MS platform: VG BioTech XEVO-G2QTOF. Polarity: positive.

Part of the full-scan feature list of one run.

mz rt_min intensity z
341.089 2.84 3.5e2 -
186.956 2.85 4.7e2 -
354.099 2.85 3.2e2 -
202.951 2.85 3.7e2 -
111.021 2.87 5.3e2 -
775.234 2.87 6.0e2 1
355.098 2.87 5.7e2 -
182.986 2.87 3.9e2 -
164.040 2.88 3.4e2 -
141.955 2.88 3.2e2 -
158.003 2.88 6.6e2 -
627.157 2.88 7.5e2 -
320.156 2.89 3.2e2 -
265.152 2.89 4.3e2 -
186.956 2.89 4.4e2 -
355.104 2.89 4.3e2 -
111.022 2.90 3.1e2 -
709.195 2.90 4.3e2 1
627.170 2.91 5.2e2 -
709.209 2.91 4.4e2 -
628.173 2.92 3.6e2 -
171.995 2.92 3.2e2 -
308.092 2.92 3.9e2 -
811.168 2.92 4.0e2 -
517.144 2.92 5.0e2 -
776.215 2.93 6.9e2 -
141.959 2.93 3.5e2 -
628.166 2.94 5.3e2 -
811.178 2.94 3.5e2 1
611.163 2.95 8.6e2 -
628.154 2.95 4.2e2 -
691.189 2.95 3.8e2 -
202.954 2.95 3.2e2 -
811.173 2.96 3.7e2 -
709.199 2.96 3.6e2 -
407.130 2.96 3.4e2 -
355.097 2.96 3.3e2 -
515.117 2.96 4.5e2 -
111.020 2.97 4.4e2 -
128.951 2.98 5.4e2 -
110.020 2.99 7.0e2 -
691.191 2.99 3.2e2 -
158.004 2.99 6.8e2 -
186.959 2.99 3.8e2 -
355.106 3.00 4.0e2 -
169.979 3.00 6.0e2 -
355.101 3.00 4.6e2 -
774.224 3.00 5.4e2 -
171.993 3.00 4.4e2 -
182.987 3.00 3.6e2 -
111.022 3.01 4.2e2 -
611.167 3.01 5.2e2 -
186.955 3.01 3.4e2 -
325.071 3.01 3.6e2 -
202.951 3.02 3.8e2 -
773.228 3.02 5.1e2 -
774.206 3.02 3.2e2 -
130.159 3.03 6.1e2 -
339.100 3.03 5.4e2 -
169.975 3.03 3.4e2 -
325.050 3.03 3.3e2 -
612.146 3.03 3.4e2 -
325.046 3.03 3.2e2 -
377.070 3.03 5.9e2 -
377.059 3.04 7.4e2 -
773.203 3.04 4.5e2 -
111.019 3.04 3.6e2 -
795.171 3.05 3.8e2 1
393.065 3.05 3.5e2 -
760.231 3.05 8.2e2 -
596.175 3.06 4.1e2 -
377.065 3.06 7.7e2 1
164.042 3.07 4.7e2 -
773.207 3.07 3.7e2 -
377.065 3.07 5.2e2 -
141.958 3.07 3.8e2 -
393.052 3.07 3.9e2 -
169.974 3.07 3.3e2 -
612.158 3.07 6.7e2 -
175.148 3.07 5.0e2 -
182.989 3.08 3.7e2 -
165.059 3.08 3.7e2 -
377.066 3.09 4.5e2 -
164.044 3.09 4.3e2 -
111.021 3.09 4.2e2 -
186.956 3.10 4.1e2 -
169.978 3.10 4.3e2 -
202.953 3.10 3.6e2 -
128.951 3.11 5.5e2 -
130.967 3.11 5.9e2 -
164.044 3.12 4.4e2 -
344.126 3.12 3.8e2 -
795.163 3.12 3.2e2 -
344.135 3.13 8.0e2 -
450.106 3.13 5.6e2 -
169.974 3.13 3.4e2 -
365.063 3.15 7.0e2 -
353.087 3.15 3.2e2 -
919.268 3.15 4.0e2 -
287.056 3.16 4.2e2 -
131.070 3.16 3.6e2 -
596.171 3.16 4.2e2 1
795.187 3.16 4.4e2 -
613.161 3.16 3.4e2 -
355.105 3.16 7.4e2 -
169.979 3.17 5.2e2 -
612.167 3.18 5.2e2 -
186.956 3.19 4.3e2 -
111.022 3.20 5.0e2 -
517.132 3.20 3.2e2 -
355.103 3.20 4.8e2 -
145.028 3.21 4.6e2 -
127.075 3.21 4.8e2 -
171.994 3.21 3.6e2 -
759.217 3.22 3.5e2 -
512.026 3.22 3.3e2 1
368.112 3.23 5.1e2 -
182.985 3.26 3.3e2 -
186.957 3.27 4.6e2 -
171.993 3.27 3.1e2 -
158.003 3.27 7.4e2 -
757.224 3.27 6.4e2 1
441.123 3.28 7.3e2 1
110.021 3.28 5.0e2 -
163.039 3.28 7.9e2 -
441.111 3.28 4.9e2 -
199.989 3.28 3.1e2 -
757.217 3.29 6.6e2 -
195.066 3.30 7.5e2 -
395.076 3.30 5.4e2 -
147.047 3.30 3.4e2 -
395.070 3.31 4.9e2 -
169.977 3.32 5.6e2 -
147.043 3.32 3.8e2 -
128.951 3.32 6.2e2 -
207.067 3.33 4.0e2 -
171.026 3.33 3.4e2 -
171.022 3.33 4.1e2 -
157.049 3.34 3.8e2 -
391.078 3.34 6.0e2 -
375.060 3.34 3.4e2 -
171.991 3.35 3.4e2 -
169.981 3.36 3.3e2 -
186.957 3.37 4.6e2 -
169.975 3.37 4.5e2 -
182.985 3.37 3.6e2 -
110.020 3.38 6.3e2 -
169.978 3.38 5.2e2 -
127.076 3.38 4.3e2 -
210.163 3.39 3.3e2 -
158.001 3.39 4.6e2 -
186.956 3.39 4.0e2 -
154.991 3.40 3.2e2 -
111.020 3.40 6.1e2 -
173.132 3.40 3.5e2 -
227.163 3.40 3.5e2 -
425.084 3.41 5.5e2 -
427.172 3.41 3.8e2 -
130.008 3.42 3.5e2 -
208.069 3.42 3.3e2 -
225.077 3.42 6.6e2 -
240.158 3.43 5.5e2 -
177.053 3.43 3.3e2 -
147.045 3.43 3.1e2 -
177.057 3.45 5.7e2 -
128.947 3.45 3.1e2 -
186.957 3.46 3.8e2 -
163.043 3.46 4.5e2 -
158.002 3.46 6.7e2 -
149.096 3.46 3.8e2 -
169.977 3.46 6.4e2 -
111.021 3.46 6.8e2 -
330.192 3.46 4.5e2 -
208.144 3.46 3.5e2 -
127.075 3.46 3.3e2 -
425.158 3.47 4.0e2 -
130.008 3.47 3.5e2 -
189.128 3.48 3.7e2 -
199.988 3.49 3.3e2 -
137.095 3.50 3.6e2 -
215.075 3.51 5.2e2 1
112.018 3.52 3.8e2 -
197.119 3.52 3.8e2 -
158.005 3.53 6.9e2 -
197.116 3.53 4.3e2 -
169.976 3.53 4.9e2 -
179.068 3.54 4.1e2 -
237.183 3.56 4.1e2 -
163.039 3.56 7.2e2 -
154.991 3.57 3.5e2 -
186.956 3.57 5.0e2 -
171.993 3.58 4.3e2 -
485.105 3.58 4.1e2 -
167.106 3.60 3.6e2 -
169.977 3.61 5.4e2 -
236.178 3.61 4.4e2 -
377.117 3.62 5.4e2 -
141.053 3.62 3.6e2 -
154.993 3.62 3.7e2 -
158.003 3.63 8.4e2 -
130.007 3.63 3.3e2 -
356.192 3.63 3.5e2 -
171.993 3.64 3.9e2 -
384.219 3.64 3.4e2 -
141.090 3.64 6.8e2 -
169.977 3.64 5.3e2 -
177.051 3.67 4.4e2 -
235.184 3.68 4.3e2 -
343.083 3.68 3.3e2 -
343.075 3.68 4.6e2 -
177.055 3.68 3.7e2 -
110.020 3.70 5.1e2 -
434.205 3.70 6.8e2 1
455.130 3.70 4.9e2 -
163.038 3.71 4.1e2 -
172.097 3.71 3.2e2 -
933.278 3.71 8.7e2 -
455.136 3.72 5.3e2 -
209.154 3.72 3.6e2 -
434.206 3.73 3.2e2 -
293.103 3.75 3.7e2 -
110.022 3.76 4.0e2 -
433.145 3.77 5.7e2 -
412.229 3.77 5.2e2 -
163.040 3.77 4.0e2 -
224.165 3.77 7.2e2 -
433.152 3.77 5.6e2 -
935.274 3.77 3.3e2 -
448.104 3.77 3.2e2 -
934.257 3.78 6.8e2 -
137.097 3.78 3.6e2 -
412.216 3.78 7.3e2 -
412.208 3.80 3.7e2 -
171.992 3.80 3.3e2 -
158.003 3.80 6.6e2 -
163.040 3.81 4.2e2 -
110.020 3.81 5.7e2 -
169.977 3.81 5.6e2 -
186.956 3.82 5.0e2 -
112.018 3.82 3.7e2 -
197.117 3.83 3.3e2 -
158.002 3.83 6.0e2 -
130.009 3.84 3.4e2 -
963.284 3.84 4.3e2 -
934.281 3.84 8.0e2 -
163.038 3.85 5.0e2 -
111.020 3.85 6.4e2 -
648.196 3.85 4.3e2 -
182.989 3.85 3.1e2 -
154.989 3.86 3.5e2 -
169.980 3.87 3.6e2 -
167.108 3.87 3.1e2 -
648.206 3.88 6.9e2 1
648.219 3.88 6.7e2 -
171.993 3.88 3.4e2 -
649.134 3.89 3.1e2 -
665.083 3.89 3.6e2 -
664.079 3.90 4.3e2 -
649.118 3.90 8.5e2 -
630.136 3.90 3.5e2 -
309.117 3.91 5.9e2 -
1274.227 3.91 4.7e2 1
665.093 3.91 3.7e2 -
450.111 3.91 8.6e2 -
302.042 3.91 5.7e2 -
129.056 3.91 4.3e2 -
519.022 3.91 5.5e2 -
650.121 3.91 3.2e2 -
468.103 3.91 3.1e2 -
129.052 3.92 3.3e2 -
1275.247 3.92 4.2e2 1
130.965 3.92 3.9e2 -
309.112 3.92 3.2e2 -
85.029 3.93 3.4e2 -
302.032 3.93 3.6e2 -
1275.232 3.94 4.5e2 -
519.016 3.94 4.4e2 -
370.243 3.94 3.9e2 -
325.057 3.95 4.1e2 -
467.109 3.95 6.8e2 -
163.134 3.95 5.3e2 -
130.007 3.95 3.8e2 -
158.004 3.96 6.6e2 -
755.432 3.96 3.5e2 -
363.142 3.96 6.0e2 -
169.978 3.96 4.0e2 -
593.367 3.97 4.5e2 -
325.112 3.97 3.7e2 -
593.378 3.97 3.2e2 -
130.967 3.97 5.3e2 -
186.959 3.97 4.3e2 -
756.415 3.98 3.5e2 -
466.103 3.98 4.7e2 -
755.421 3.99 8.2e2 -
593.372 3.99 3.7e2 -
252.090 3.99 4.4e2 -
186.957 3.99 4.4e2 -
252.081 3.99 3.3e2 -
252.087 4.00 6.6e2 -
503.193 4.00 3.9e2 -
130.007 4.00 3.4e2 -
186.957 4.01 3.9e2 -
612.176 4.01 6.6e2 1
128.951 4.01 5.4e2 -
465.091 4.02 4.8e2 -
112.018 4.03 3.7e2 -
612.161 4.03 5.7e2 -
128.949 4.03 3.3e2 -
110.020 4.04 6.3e2 -
186.956 4.04 3.9e2 -
158.002 4.05 6.0e2 -
171.994 4.05 3.1e2 -
466.110 4.06 3.4e2 -
128.949 4.06 5.1e2 -
304.056 4.06 4.9e2 -
130.007 4.07 3.2e2 -
466.107 4.07 3.7e2 -
169.978 4.08 6.3e2 -
433.116 4.08 3.7e2 -
633.124 4.09 7.1e2 -
112.019 4.10 3.3e2 -
433.109 4.10 3.4e2 -
597.162 4.11 7.7e2 -
304.054 4.11 3.6e2 -
433.118 4.11 3.5e2 -
611.159 4.12 5.7e2 -
597.175 4.12 7.3e2 1
193.160 4.14 7.9e2 -
303.046 4.14 5.8e2 -
128.951 4.14 4.3e2 -
303.056 4.14 3.8e2 -
130.966 4.15 5.6e2 -
186.957 4.16 4.2e2 -
611.172 4.16 3.3e2 -
193.163 4.16 4.9e2 -
112.017 4.16 3.5e2 -
1189.332 4.19 5.8e2 -
129.055 4.19 4.3e2 -
1244.249 4.19 3.9e2 -
503.036 4.19 3.1e2 -
1189.302 4.19 3.7e2 1
614.140 4.19 3.3e2 2
309.122 4.20 3.2e2 -
451.100 4.20 5.5e2 -
633.112 4.20 4.9e2 -
1242.239 4.20 5.6e2 -
503.024 4.20 3.4e2 -
451.123 4.21 7.3e2 -
649.084 4.22 3.9e2 -
289.069 4.22 3.8e2 -
317.064 4.22 3.8e2 -
110.020 4.23 5.5e2 -
451.110 4.23 4.1e2 -
757.464 4.23 3.2e2 -
597.165 4.24 5.6e2 -
169.979 4.24 4.4e2 -
171.993 4.25 3.2e2 -
130.965 4.25 4.9e2 -
595.395 4.25 4.9e2 1
130.008 4.25 3.3e2 -
595.386 4.25 6.7e2 -
592.296 4.25 3.5e2 -
325.115 4.25 5.6e2 -
757.431 4.26 5.8e2 1
592.292 4.27 3.7e2 -
109.101 4.27 3.5e2 -
163.041 4.27 4.3e2 -
596.169 4.27 8.0e2 -
325.111 4.28 4.0e2 -
130.967 4.28 5.0e2 -
128.951 4.29 5.3e2 -
592.296 4.29 3.9e2 -
112.018 4.29 3.9e2 -
197.118 4.29 4.7e2 -
110.022 4.30 3.8e2 -
596.160 4.30 3.3e2 1
163.042 4.30 3.1e2 -
158.006 4.31 4.8e2 -
449.120 4.31 3.3e2 -
371.205 4.31 4.5e2 -
112.016 4.31 3.2e2 -
186.957 4.31 4.5e2 -
236.144 4.33 7.6e2 -
595.165 4.33 6.7e2 -
141.091 4.34 3.6e2 -
171.995 4.35 3.6e2 -
169.978 4.35 5.6e2 -
595.175 4.35 5.4e2 -
169.087 4.35 5.5e2 -
192.143 4.36 3.6e2 -
137.097 4.37 3.7e2 -
371.208 4.37 5.7e2 -
409.163 4.38 5.1e2 -
192.148 4.38 4.4e2 -
186.957 4.38 3.9e2 -
169.085 4.38 3.4e2 -
169.979 4.39 4.8e2 -
133.104 4.39 6.7e2 -
287.049 4.41 5.5e2 -
169.976 4.42 4.4e2 -
